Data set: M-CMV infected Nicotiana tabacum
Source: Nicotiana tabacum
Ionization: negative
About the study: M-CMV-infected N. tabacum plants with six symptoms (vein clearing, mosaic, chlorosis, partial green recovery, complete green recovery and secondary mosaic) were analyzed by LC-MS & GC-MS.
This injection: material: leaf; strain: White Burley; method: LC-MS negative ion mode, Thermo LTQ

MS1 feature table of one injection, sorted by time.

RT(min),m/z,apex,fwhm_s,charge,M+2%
5.40,641.7,2.5e3,5,-,-
5.40,792.6,2.5e3,2,-,-
5.40,682.3,2.4e3,3,-,-
5.40,240.3,2.1e3,3,-,-
5.40,381.5,2.1e3,4,-,-
5.40,220.4,1.5e3,5,-,-
5.40,585.7,1.5e3,4,-,-
5.40,539.5,1.2e3,6,-,-
5.40,351.4,4.8e3,4,-,-
5.40,352.5,4.1e3,2,-,-
5.40,700.5,3.8e3,2,-,-
5.40,720.7,3.0e3,6,-,-
5.40,956.8,2.2e3,4,-,-
5.40,738.6,2.1e3,5,-,-
5.40,783.0,1.6e3,4,-,-
5.40,264.3,1.6e3,6,-,-
5.41,412.8,5.3e3,6,1,-
5.41,497.5,3.4e3,2,-,-
5.41,859.4,2.9e3,6,-,-
5.41,374.3,2.8e3,3,-,-
5.41,814.0,2.0e3,3,-,-
5.41,463.8,1.6e3,2,-,-
5.41,811.6,1.6e3,2,-,-
5.41,480.7,1.5e3,3,-,-
5.41,196.3,1.1e3,5,-,-
5.41,469.5,1.1e3,4,-,-
5.41,565.5,8.7e2,3,-,-
5.42,773.6,3.7e3,4,-,-
5.42,627.6,3.1e3,8,-,-
5.42,807.8,2.4e3,2,-,-
5.42,707.4,2.0e3,3,-,-
5.42,438.6,1.9e3,5,-,-
5.42,527.5,1.9e3,3,-,-
5.42,363.4,1.7e3,5,-,-
5.42,691.1,1.7e3,5,-,-
5.42,845.7,1.6e3,8,-,-
5.42,995.6,1.3e3,3,-,-
5.42,801.8,1.1e3,4,-,-
5.42,394.2,3.4e3,6,-,-
5.42,751.6,3.3e3,5,-,-
5.42,437.4,3.1e3,2,-,-
5.42,673.6,2.9e3,3,-,-
5.42,940.7,2.8e3,2,-,-
5.42,687.7,2.4e3,5,-,-
5.42,737.8,2.0e3,3,-,-
5.42,579.4,2.0e3,6,-,-
5.42,608.9,1.8e3,5,-,-
5.42,618.7,1.5e3,9,-,-
5.42,532.8,1.4e3,9,-,-
5.42,449.7,1.4e3,6,-,-
5.42,722.3,1.3e3,2,-,-
5.42,555.6,1.1e3,4,-,-
5.43,595.5,5.1e3,2,-,-
5.43,401.1,3.8e3,8,-,-
5.43,441.7,3.6e3,2,-,-
5.43,728.9,3.2e3,3,1,-
5.43,520.5,3.1e3,3,-,-
5.43,465.6,2.8e3,4,-,-
5.43,689.1,2.1e3,8,-,-
5.43,474.5,1.7e3,5,-,-
5.43,756.7,1.6e3,4,-,-
5.43,598.6,1.2e3,4,-,-
5.44,416.5,5.2e3,2,-,-
5.44,668.6,3.4e3,7,-,-
5.44,270.3,2.6e3,5,-,-
5.44,673.0,2.4e3,4,-,-
5.44,769.8,2.1e3,6,-,-
5.44,609.6,1.9e3,6,-,-
5.44,706.6,1.7e3,5,-,-
5.44,529.5,1.7e3,6,-,-
5.44,730.7,1.6e3,5,-,-
5.44,996.5,1.6e3,3,-,-
5.44,468.9,1.4e3,2,-,-
5.44,261.3,1.4e3,11,-,-
5.44,787.9,1.3e3,5,-,-
5.44,411.4,4.7e3,2,-,-
5.44,640.5,2.8e3,7,-,-
5.44,967.4,2.7e3,9,-,-
5.44,652.8,2.1e3,6,-,-
5.44,623.9,2.1e3,7,-,-
5.44,620.0,2.0e3,6,-,-
5.44,477.7,2.0e3,5,-,-
5.44,280.5,1.8e3,5,-,-
5.44,440.7,1.4e3,4,-,-
5.44,170.2,1.3e3,9,-,-
5.45,308.5,3.2e3,3,-,-
5.45,666.8,3.1e3,2,-,-
5.45,721.7,2.7e3,7,-,-
5.45,971.6,2.6e3,4,-,-
5.45,640.9,2.3e3,2,-,-
5.45,735.2,2.3e3,3,-,-
5.45,732.9,2.2e3,4,-,-
5.45,391.4,2.2e3,6,-,-
5.46,680.7,2.9e3,4,-,-
5.46,489.5,2.8e3,3,-,-
5.46,541.5,2.7e3,3,-,-
5.46,550.7,2.6e3,7,-,-
5.46,663.9,2.5e3,4,-,-
5.46,973.4,2.4e3,11,-,-
5.46,733.8,2.3e3,4,-,-
5.46,515.6,2.2e3,5,-,-
5.46,722.7,2.1e3,5,-,-
5.46,863.4,2.1e3,5,-,-
5.46,865.8,1.8e3,4,-,-
5.46,543.4,1.7e3,3,-,-
5.46,539.5,1.6e3,4,-,-
5.46,743.8,1.3e3,3,-,-
5.46,591.5,1.3e3,3,-,-
5.47,457.3,3.8e3,3,-,-
5.47,981.3,3.7e3,7,1,-
5.47,553.4,3.1e3,2,-,-
5.47,596.6,2.8e3,16,-,-
5.47,844.9,2.4e3,3,-,-
5.47,755.5,2.1e3,13,-,-
5.47,414.7,1.8e3,2,-,-
5.47,336.5,1.6e3,4,-,-
5.47,382.5,1.6e3,12,-,-
5.47,737.6,1.6e3,3,-,-
5.47,556.8,1.4e3,6,-,-
5.47,455.4,5.2e3,2,-,-
5.47,954.4,3.9e3,18,-,-
5.47,226.3,3.0e3,6,-,-
5.47,636.9,2.9e3,11,-,-
5.47,698.8,2.6e3,8,-,-
5.47,968.5,2.2e3,8,1,-
5.47,104.1,2.2e3,26,-,-
5.47,708.9,2.2e3,3,-,-
5.47,714.9,1.8e3,7,-,-
5.47,545.5,1.7e3,15,-,-
5.47,615.3,1.2e3,2,-,-
5.48,392.0,4.8e3,5,-,-
5.48,955.4,3.9e3,7,-,-
5.48,537.4,3.3e3,8,-,-
5.48,866.7,1.8e3,3,-,-
5.49,367.5,5.1e3,6,-,-
5.49,664.9,4.6e3,3,-,-
5.49,555.5,4.4e3,3,-,-
5.49,499.5,3.7e3,4,-,-
5.49,464.7,3.7e3,10,-,-
5.49,637.9,3.0e3,5,-,-
5.49,501.6,2.0e3,5,-,-
5.49,995.1,1.9e3,3,-,-
5.49,497.5,1.7e3,6,-,-
5.49,432.7,1.7e3,5,-,-
5.49,607.6,1.7e3,5,-,-
5.49,247.3,1.6e3,3,-,-
5.49,408.7,1.5e3,3,-,-
5.49,681.7,3.9e3,8,-,-
5.49,697.8,3.5e3,3,-,-
5.49,249.3,2.9e3,8,-,-
5.49,651.7,2.0e3,3,-,-
5.49,585.7,1.8e3,3,-,-
5.49,426.6,1.7e3,8,-,-
5.49,798.9,1.0e3,2,-,-
5.50,622.8,3.9e3,10,-,-
5.50,353.2,3.0e3,3,-,-
5.50,981.6,2.7e3,3,-,-
5.50,986.3,2.4e3,3,-,-
5.50,606.8,2.3e3,3,-,-
5.50,960.6,2.2e3,3,-,-
5.50,943.7,2.2e3,2,-,-
5.50,471.6,2.1e3,5,-,-
5.50,783.9,2.0e3,7,-,-
5.50,469.4,2.0e3,3,-,-
5.50,794.8,1.9e3,9,-,-
5.50,679.5,1.8e3,2,-,-
5.50,891.8,1.8e3,5,-,-
5.50,980.6,1.6e3,6,-,-
5.50,273.3,1.4e3,7,-,-
5.50,525.5,1.3e3,4,-,-
5.51,357.3,4.9e3,12,-,-
5.51,478.9,4.9e3,1,-,-
5.51,342.5,4.2e3,3,-,-
5.51,720.8,4.0e3,6,-,-
5.51,673.8,3.3e3,6,-,-
5.51,556.6,3.2e3,3,-,-
5.51,687.9,2.9e3,3,-,-
5.51,228.4,2.8e3,1,-,-
5.51,391.1,2.3e3,10,-,-
5.51,467.5,2.3e3,4,-,-
5.51,508.6,2.2e3,4,-,-
5.51,745.0,1.7e3,5,-,-
5.51,795.8,1.7e3,7,-,-
5.51,613.5,1.4e3,3,-,-
5.52,150.1,3.0e3,7,-,-
5.52,713.6,2.6e3,5,-,-
5.52,538.5,2.1e3,16,-,-
5.52,742.7,2.0e3,5,-,-
5.52,726.9,2.0e3,3,-,-
5.52,96.1,1.9e3,3,-,-
5.52,691.6,1.8e3,6,-,-
5.52,738.8,1.3e3,3,-,-
5.52,781.7,4.4e3,6,-,-
5.52,810.7,3.5e3,6,-,-
5.52,808.7,3.3e3,18,-,-
5.52,809.7,2.8e3,8,-,-
5.52,449.5,2.7e3,8,-,-
5.52,535.5,2.0e3,3,-,-
5.52,745.4,1.8e3,4,-,-
5.52,768.8,1.7e3,5,1,-
